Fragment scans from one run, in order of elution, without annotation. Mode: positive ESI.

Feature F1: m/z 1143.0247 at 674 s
[
561.4840, 0.03
563.5064, 0.04
573.5005, 0.03
575.5012, 0.10
577.5123, 0.06
587.5066, 0.12
589.5193, 0.08
591.5345, 0.04
599.5078, 0.04
601.5226, 0.10
843.7511, 0.06
855.7414, 0.08
860.7167, 0.04
869.7589, 0.18
883.7432, 0.02
883.7852, 0.04
897.7915, 0.03
1143.0242, 1.00
]

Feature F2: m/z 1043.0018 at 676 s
[
74.0983, 0.02
100.1150, 0.01
266.2853, 0.01
504.5150, 0.02
522.5172, 0.01
540.5250, 0.01
548.5300, 0.02
661.5973, 0.01
758.7328, 0.02
758.7581, 0.01
760.7552, 0.12
778.7518, 0.02
786.7695, 0.22
788.7808, 0.01
804.7786, 0.03
1039.6835, 0.01
1042.9928, 1.00
]

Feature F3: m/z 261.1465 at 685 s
[
88.1129, 0.40
98.9775, 1.00
99.9845, 0.24
139.9965, 0.22
140.0051, 0.10
141.0051, 0.19
158.9948, 0.15
159.0277, 0.10
159.9930, 0.05
160.0380, 0.08
163.1153, 0.10
201.0120, 0.17
203.0572, 0.12
]

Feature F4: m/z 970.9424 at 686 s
[
88.1148, 0.08
575.5009, 0.04
601.5207, 0.20
603.5255, 0.03
629.5474, 0.03
645.6115, 0.03
671.6342, 1.00
673.6514, 0.91
697.6443, 0.08
699.6674, 0.11
845.5493, 0.03
953.8878, 0.33
]

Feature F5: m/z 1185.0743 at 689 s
[
339.2897, 0.01
575.4947, 0.02
577.5203, 0.02
601.5211, 0.22
603.5344, 0.25
605.5501, 0.16
629.5464, 0.05
631.5673, 0.03
857.7466, 0.01
867.7878, 0.02
883.7762, 0.05
885.7897, 0.20
887.8093, 0.01
902.8310, 0.01
911.8064, 0.05
1168.0342, 0.02
1168.0837, 0.01
1185.0768, 1.00
]

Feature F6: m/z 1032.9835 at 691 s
[
59.0633, 0.01
88.1133, 0.05
477.2325, 0.01
549.4990, 0.01
577.5300, 0.01
664.5042, 0.02
664.5398, 0.01
666.4914, 0.01
874.7772, 0.02
983.7186, 0.01
983.7825, 0.03
999.7933, 0.05
999.8175, 0.05
1015.8499, 0.06
1032.9779, 1.00
]

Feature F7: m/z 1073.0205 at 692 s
[
88.1156, 0.01
100.1160, 0.01
102.1289, 0.09
531.4871, 0.01
579.5805, 0.01
602.5351, 0.01
689.6464, 0.01
788.7815, 0.03
789.7912, 0.01
815.8082, 0.03
816.8210, 0.01
904.7368, 0.01
908.7744, 0.01
1012.8276, 0.01
1013.7015, 0.01
1073.0117, 1.00
]

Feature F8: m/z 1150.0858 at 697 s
[
264.2673, 0.09
586.5942, 0.12
613.6132, 0.17
703.6459, 0.13
781.7100, 0.12
781.7405, 0.09
865.8378, 0.16
866.8354, 0.32
867.8098, 0.14
867.8398, 0.58
868.8492, 0.36
869.8443, 0.55
869.8715, 0.17
892.8807, 0.10
893.8405, 0.15
893.8695, 0.13
895.8641, 0.31
1150.0858, 1.00
]

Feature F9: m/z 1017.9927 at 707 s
[
603.5337, 0.32
604.5379, 0.47
631.5652, 0.04
632.5659, 0.06
688.6326, 0.02
689.6425, 0.02
690.6472, 0.05
716.6644, 0.05
717.6752, 0.42
718.6795, 1.00
719.6905, 0.03
720.6945, 0.07
744.6945, 0.02
746.7139, 0.02
1000.9377, 0.04
]

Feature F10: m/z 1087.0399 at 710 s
[
88.1118, 0.07
203.0617, 0.01
597.4777, 0.01
603.5303, 0.01
830.8265, 0.05
858.8613, 0.03
879.7732, 0.02
880.7513, 0.03
882.7690, 0.05
900.8061, 0.01
902.8046, 0.02
905.7625, 0.02
910.7842, 0.01
991.6779, 0.01
1021.9118, 0.01
1026.7416, 0.04
1070.0487, 0.01
1087.0322, 1.00
]

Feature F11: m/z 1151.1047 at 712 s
[
262.2545, 0.05
264.2691, 0.05
526.5000, 0.02
586.5937, 0.03
612.6100, 0.08
614.6293, 0.06
782.7372, 0.14
810.7564, 0.06
810.7868, 0.03
866.8317, 0.16
868.8472, 0.90
870.8598, 0.37
894.8638, 0.51
896.8779, 0.24
1151.1033, 1.00
]

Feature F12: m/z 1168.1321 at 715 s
[
262.2524, 0.04
264.2693, 0.06
584.5890, 0.05
586.6008, 0.04
612.5997, 0.06
614.6318, 0.07
782.7334, 0.35
810.7693, 0.05
855.7308, 0.04
866.8244, 0.28
868.8480, 0.78
870.8633, 0.53
894.8668, 0.50
896.8773, 0.20
1086.8690, 0.05
1102.8904, 0.08
1132.9631, 0.04
1151.1031, 1.00
]

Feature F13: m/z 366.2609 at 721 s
[
88.1134, 0.61
201.0456, 0.10
223.1091, 0.04
279.0926, 1.00
282.1824, 0.04
331.2539, 0.03
]

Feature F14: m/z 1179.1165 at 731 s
[
264.2671, 0.04
612.6115, 0.03
614.6240, 0.05
634.6480, 0.02
810.7707, 0.13
876.7891, 0.02
880.7513, 0.02
894.8660, 0.27
896.8822, 0.63
897.8563, 0.01
898.8869, 0.10
908.7760, 0.03
914.8846, 0.01
916.8789, 0.02
1179.1263, 1.00
]

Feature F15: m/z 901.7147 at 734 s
[
599.5031, 0.02
600.5075, 0.04
601.5182, 0.57
602.5220, 1.00
603.5342, 0.28
604.5378, 0.51
628.5383, 0.02
866.7674, 0.02
884.7773, 0.19
901.7162, 0.21
]

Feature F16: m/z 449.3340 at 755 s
[
59.0632, 0.42
88.1107, 0.02
366.2167, 0.01
387.0844, 0.03
407.1992, 0.02
449.3391, 1.00
]

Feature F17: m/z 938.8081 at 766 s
[
600.5094, 0.02
601.5203, 0.01
850.6388, 0.01
851.0009, 0.01
853.7240, 0.54
855.7300, 0.01
856.6976, 0.02
856.7387, 0.10
878.7087, 0.03
878.7311, 0.03
878.7530, 0.02
879.7411, 0.02
880.7440, 0.37
894.7151, 0.07
921.7964, 0.02
935.6963, 0.02
938.8156, 1.00
]

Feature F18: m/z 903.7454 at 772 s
[
601.5187, 0.06
602.5212, 0.11
603.5325, 0.55
604.5370, 1.00
605.5483, 0.06
606.5524, 0.10
630.5529, 0.03
886.7914, 0.07
]

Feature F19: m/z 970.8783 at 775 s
[
88.0758, 0.01
88.1135, 0.12
593.2618, 0.01
601.5090, 0.01
621.2952, 0.02
791.5541, 0.01
827.7072, 0.01
845.5394, 0.05
854.7368, 0.01
863.5454, 0.01
875.5782, 0.01
875.6059, 0.01
885.7491, 0.01
885.7745, 0.02
887.6390, 0.01
910.7986, 0.01
935.6829, 0.03
970.8760, 1.00
]

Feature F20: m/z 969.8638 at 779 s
[
59.0639, 0.01
88.1128, 0.05
89.1132, 0.01
826.7034, 0.01
851.7164, 0.03
853.7314, 0.06
884.7713, 0.16
909.7810, 0.05
909.8065, 0.01
911.7884, 0.02
969.8656, 1.00
]

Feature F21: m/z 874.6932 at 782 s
[
263.2374, 0.02
575.5028, 1.00
576.5070, 0.04
577.5180, 0.72
600.5070, 0.02
601.5182, 0.87
603.5314, 0.17
857.7558, 0.13
]

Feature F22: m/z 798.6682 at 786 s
[
149.0222, 0.03
167.0371, 0.01
279.1582, 0.01
391.2841, 0.17
524.4805, 0.02
525.4749, 0.02
747.5062, 0.02
765.5282, 0.01
798.6639, 1.00
]

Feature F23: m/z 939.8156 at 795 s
[
59.0632, 0.03
854.7269, 0.15
857.7581, 0.01
879.7390, 0.10
881.7557, 0.24
895.7153, 0.01
939.8124, 1.00
]

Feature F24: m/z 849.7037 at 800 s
[
548.4743, 0.03
549.4879, 0.45
550.4908, 0.81
551.5019, 0.12
552.5069, 0.21
575.5032, 0.49
576.5075, 1.00
577.5198, 0.23
578.5223, 0.44
603.5327, 0.08
604.5372, 0.19
832.7439, 0.05
849.6937, 0.47
]

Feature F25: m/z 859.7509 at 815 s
[
59.0617, 0.02
561.4934, 0.03
562.4270, 0.02
562.4907, 0.08
563.5002, 0.03
564.5122, 0.02
573.4888, 0.04
574.4919, 0.02
575.4969, 0.02
577.5200, 0.05
599.5037, 0.03
600.5159, 0.04
601.5213, 0.06
602.5200, 0.10
776.5396, 0.03
794.5480, 0.05
842.7422, 0.02
859.7521, 1.00
]

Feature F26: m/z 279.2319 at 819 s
[
88.1131, 0.19
98.9760, 0.64
121.0284, 0.04
149.0229, 1.00
158.0115, 0.03
158.9963, 0.30
159.0324, 0.50
173.0526, 0.03
201.0460, 0.40
205.0853, 0.12
219.0190, 0.03
219.0532, 0.15
219.0903, 0.14
]

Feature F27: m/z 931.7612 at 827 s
[
601.5200, 0.02
602.5248, 0.03
603.5330, 0.08
604.5383, 0.11
605.5372, 0.01
629.5453, 0.01
630.5589, 0.03
631.5668, 0.12
632.5672, 0.23
633.5791, 0.02
634.5843, 0.03
849.6890, 0.01
914.8183, 0.03
931.7723, 1.00
]

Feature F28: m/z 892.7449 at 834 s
[
88.1149, 0.07
575.3721, 0.04
575.4017, 0.04
591.5328, 0.13
592.5377, 0.11
593.5402, 0.26
601.5153, 0.05
604.5395, 0.06
605.5506, 0.13
619.5623, 0.08
827.6515, 0.09
827.6902, 0.05
845.6994, 0.05
857.6984, 0.16
857.7419, 0.06
857.7761, 0.09
875.6904, 0.07
892.7409, 1.00
]

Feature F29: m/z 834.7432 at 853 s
[
535.4670, 0.15
535.5165, 0.01
537.4858, 0.14
547.4706, 0.03
549.4865, 0.08
561.4865, 0.19
563.5045, 0.12
575.5030, 0.15
577.5145, 0.06
589.5143, 0.04
591.5356, 0.01
747.4552, 0.01
747.4883, 0.01
774.4772, 0.01
817.5977, 0.01
817.6857, 0.01
817.7262, 0.02
834.7523, 1.00
]

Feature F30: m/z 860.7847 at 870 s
[
59.0638, 0.03
547.4694, 0.03
561.4891, 0.82
563.5030, 1.00
573.4911, 0.07
575.5016, 0.59
577.5198, 0.07
587.5040, 0.46
589.5205, 0.35
601.5189, 0.69
602.5212, 0.03
603.5342, 0.25
615.5258, 0.03
843.6814, 0.03
843.7340, 0.28
]

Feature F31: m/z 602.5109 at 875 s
[
88.1136, 1.00
212.1160, 0.03
284.9642, 0.02
519.3209, 0.02
525.2209, 0.10
555.2473, 0.05
600.5839, 0.03
]

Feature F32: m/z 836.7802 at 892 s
[
88.1131, 0.03
265.2476, 0.02
523.4662, 0.03
535.4677, 0.03
537.4876, 0.80
538.4938, 0.03
539.4932, 0.04
549.4880, 0.20
550.4901, 0.03
551.5035, 0.13
562.4896, 0.03
563.5021, 1.00
564.5164, 0.02
565.5183, 0.13
577.5184, 0.54
579.5214, 0.03
591.5329, 0.14
819.7566, 0.02
]

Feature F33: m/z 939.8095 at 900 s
[
59.0642, 0.03
854.7308, 0.12
857.7440, 0.02
879.7412, 0.07
881.7582, 0.19
895.7468, 0.01
939.8104, 1.00
]

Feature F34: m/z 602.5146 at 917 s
[
88.1129, 0.29
212.1162, 0.01
525.2180, 0.02
537.2581, 0.01
602.5193, 1.00
]

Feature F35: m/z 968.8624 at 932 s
[
88.1127, 0.07
825.7009, 0.02
883.7665, 0.36
908.7756, 0.05
910.7899, 0.04
968.8632, 1.00
]

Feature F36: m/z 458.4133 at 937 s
[
88.1131, 1.00
102.1303, 0.11
118.1251, 0.02
132.1370, 0.38
203.0656, 0.06
375.2130, 0.02
398.1914, 0.02
398.2943, 0.15
441.3243, 0.10
458.4199, 0.76
]

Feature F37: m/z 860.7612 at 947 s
[
59.0622, 0.01
549.4866, 0.01
561.4883, 0.16
563.5023, 0.19
573.4845, 0.02
575.5061, 0.11
577.5186, 0.01
578.5143, 0.01
587.5030, 0.08
589.5206, 0.05
601.5203, 0.13
603.5367, 0.05
800.4438, 0.01
825.6956, 0.01
843.7303, 0.05
860.7684, 1.00
]

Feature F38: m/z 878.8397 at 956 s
[
576.5068, 0.04
577.5185, 0.56
578.5200, 0.72
579.5277, 1.00
580.5375, 0.02
581.5449, 0.02
598.4909, 0.03
603.5346, 0.10
604.5379, 0.36
605.5458, 0.83
861.7811, 0.05
]

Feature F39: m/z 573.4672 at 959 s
[
59.0626, 0.12
252.9804, 0.02
573.4697, 1.00
]

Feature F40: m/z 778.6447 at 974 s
[
116.1434, 0.07
193.0159, 0.05
209.0094, 0.03
221.0474, 0.20
237.0409, 0.06
461.2924, 0.06
473.3297, 0.28
479.3698, 0.04
489.3199, 0.04
491.3339, 0.05
505.3842, 0.02
713.5798, 0.04
725.6165, 0.08
731.5851, 0.04
743.6216, 1.00
760.6577, 0.03
761.6306, 0.18
]

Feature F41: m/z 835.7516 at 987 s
[
535.4687, 0.05
536.4598, 0.02
536.4801, 0.07
537.4857, 0.04
538.4944, 0.08
548.4689, 0.02
549.4848, 0.05
550.4860, 0.03
561.4855, 0.07
562.4914, 0.09
564.5021, 0.05
575.5052, 0.05
576.5091, 0.12
578.5029, 0.02
590.5196, 0.03
715.4526, 0.06
775.4852, 0.04
835.7512, 1.00
]

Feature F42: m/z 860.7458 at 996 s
[
547.4744, 0.03
561.4886, 0.91
563.5029, 1.00
573.4906, 0.15
575.5034, 0.59
577.5081, 0.06
577.5342, 0.04
587.5010, 0.58
589.5150, 0.32
601.5169, 0.64
603.5192, 0.07
603.5400, 0.18
800.4125, 0.06
800.4436, 0.04
843.7328, 0.33
]

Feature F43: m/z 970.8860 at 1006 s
[
88.1131, 0.11
601.5184, 0.01
621.2918, 0.02
761.5130, 0.01
827.7120, 0.01
845.5471, 0.07
863.5717, 0.01
875.6035, 0.02
885.7570, 0.01
905.6408, 0.04
910.8074, 0.01
935.6827, 0.05
953.8137, 0.01
970.8760, 1.00
]

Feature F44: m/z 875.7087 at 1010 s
[
263.2369, 0.02
575.5020, 0.56
576.5063, 1.00
577.5193, 0.38
578.5228, 0.69
601.5189, 0.41
602.5220, 0.86
603.5347, 0.07
604.5374, 0.15
840.7524, 0.03
858.7643, 0.17
875.7052, 0.30
]

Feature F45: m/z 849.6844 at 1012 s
[
548.4713, 0.02
549.4872, 0.46
550.4910, 0.78
551.5022, 0.12
552.5048, 0.20
575.5031, 0.51
576.5065, 1.00
577.5198, 0.24
578.5216, 0.44
603.5371, 0.09
604.5367, 0.20
832.7471, 0.06
849.6951, 0.69
]

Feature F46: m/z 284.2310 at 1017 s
[
88.1131, 0.95
102.1296, 0.07
114.9612, 0.05
159.1475, 0.07
161.0957, 0.10
163.9675, 0.06
198.9991, 0.05
199.1801, 0.10
201.1588, 0.08
224.1430, 0.07
239.1486, 0.16
249.1846, 0.33
249.2187, 0.09
252.1169, 0.06
267.1496, 0.17
267.1954, 0.50
267.2307, 0.23
284.2298, 1.00
]

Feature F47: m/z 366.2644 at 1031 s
[
88.1132, 0.55
201.0454, 0.11
223.1057, 0.03
279.0933, 1.00
366.2607, 0.17
]

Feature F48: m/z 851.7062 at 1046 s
[
549.4851, 0.01
550.4924, 0.02
551.5036, 0.07
552.5067, 0.10
571.4732, 0.01
576.5070, 0.01
577.5190, 0.12
578.5231, 0.24
579.5260, 0.01
580.5324, 0.01
595.4673, 0.01
597.4843, 0.01
605.5453, 0.01
606.5532, 0.01
800.6313, 0.01
816.6658, 0.01
851.7120, 1.00
]

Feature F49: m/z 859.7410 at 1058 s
[
59.0647, 0.03
561.4863, 0.05
562.4933, 0.08
573.4913, 0.03
577.5056, 0.02
577.5323, 0.04
588.5037, 0.03
599.4927, 0.02
600.5204, 0.05
601.5172, 0.03
602.5204, 0.11
603.5225, 0.04
603.5510, 0.02
764.5079, 0.07
829.6470, 0.04
842.6984, 0.05
842.7217, 0.02
859.7502, 1.00
]

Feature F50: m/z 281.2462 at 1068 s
[
98.9747, 0.74
100.9725, 0.84
135.0858, 0.75
151.0279, 0.66
166.0714, 0.64
193.1609, 0.77
197.1059, 0.91
198.1270, 1.00
203.0503, 0.88
221.0444, 0.92
221.1585, 0.92
222.1255, 0.99
225.1857, 0.65
239.1592, 0.64
245.2292, 0.99
263.1650, 1.00
263.1966, 0.83
263.2394, 0.95
]

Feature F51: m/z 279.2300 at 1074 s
[
77.0401, 0.03
88.1127, 0.15
98.9761, 0.70
136.9243, 0.05
149.0238, 1.00
158.9949, 0.47
159.0329, 0.41
171.0398, 0.04
173.0503, 0.09
177.9478, 0.04
183.0381, 0.05
192.1541, 0.03
201.0458, 0.79
205.0848, 0.12
219.0187, 0.09
219.0518, 0.19
219.0890, 0.13
238.0058, 0.04
]

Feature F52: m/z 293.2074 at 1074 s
[
88.1178, 0.02
93.0681, 0.02
102.1263, 0.18
102.1307, 0.04
123.1114, 0.03
191.1030, 0.13
195.1020, 0.07
208.1389, 0.07
209.1011, 0.04
210.1192, 0.05
210.1640, 0.16
237.1155, 0.04
275.1843, 0.06
293.2066, 1.00
]

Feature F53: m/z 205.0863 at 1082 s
[
84.0012, 0.08
84.9977, 0.49
103.0076, 1.00
118.0809, 0.29
118.9399, 0.07
127.9666, 0.08
128.9608, 0.30
142.0897, 0.24
145.0086, 0.28
145.0202, 0.72
145.0515, 0.97
160.9467, 0.34
163.9987, 0.26
169.9669, 0.70
170.9648, 0.09
187.9906, 0.11
188.1370, 0.37
205.0895, 0.24
]

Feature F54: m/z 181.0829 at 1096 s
[
54.9889, 0.10
56.9652, 0.03
71.9545, 0.04
98.9765, 1.00
102.9718, 0.03
123.0927, 0.03
140.0014, 0.33
181.0820, 0.53
]

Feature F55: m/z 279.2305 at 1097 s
[
88.1130, 0.02
98.9763, 1.00
149.0242, 0.40
158.0131, 0.02
158.9966, 0.75
159.0326, 0.61
173.0507, 0.03
177.0074, 0.03
177.0432, 0.03
201.0452, 0.38
205.0861, 0.05
219.0193, 0.13
219.0544, 0.24
219.0891, 0.17
279.2271, 0.06
]

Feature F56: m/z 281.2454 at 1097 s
[
98.9767, 1.00
100.9727, 0.45
100.9803, 0.25
150.0267, 0.24
158.9961, 0.39
160.9934, 0.55
161.0076, 0.34
161.0255, 0.65
197.0975, 0.21
198.1689, 0.33
203.0529, 0.30
212.9352, 0.22
219.0169, 0.31
221.0598, 0.74
239.1508, 0.57
263.2325, 0.40
264.1431, 0.42
281.2466, 0.71
]

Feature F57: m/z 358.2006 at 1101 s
[
98.9745, 0.03
152.0631, 0.03
165.0726, 0.02
196.9180, 0.02
197.0912, 0.02
228.0925, 0.02
229.0445, 0.03
233.0374, 0.02
256.9640, 0.48
274.9720, 0.03
297.9892, 0.06
313.1461, 0.04
341.0928, 1.00
358.2008, 0.13
]

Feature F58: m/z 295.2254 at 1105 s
[
84.0863, 0.11
119.0867, 0.09
162.1021, 0.23
163.1225, 0.10
165.0943, 0.18
166.0849, 0.10
171.0378, 0.10
193.9120, 0.22
201.0480, 0.14
216.9409, 0.15
217.0365, 0.12
253.1547, 0.12
259.2083, 0.29
267.2202, 0.42
277.0240, 0.13
277.2113, 0.80
278.2380, 0.10
295.2225, 1.00
]

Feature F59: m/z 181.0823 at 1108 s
[
54.9887, 0.07
56.9675, 0.02
71.9541, 0.02
98.9761, 1.00
140.0026, 0.25
140.0352, 0.03
181.0838, 0.38
]

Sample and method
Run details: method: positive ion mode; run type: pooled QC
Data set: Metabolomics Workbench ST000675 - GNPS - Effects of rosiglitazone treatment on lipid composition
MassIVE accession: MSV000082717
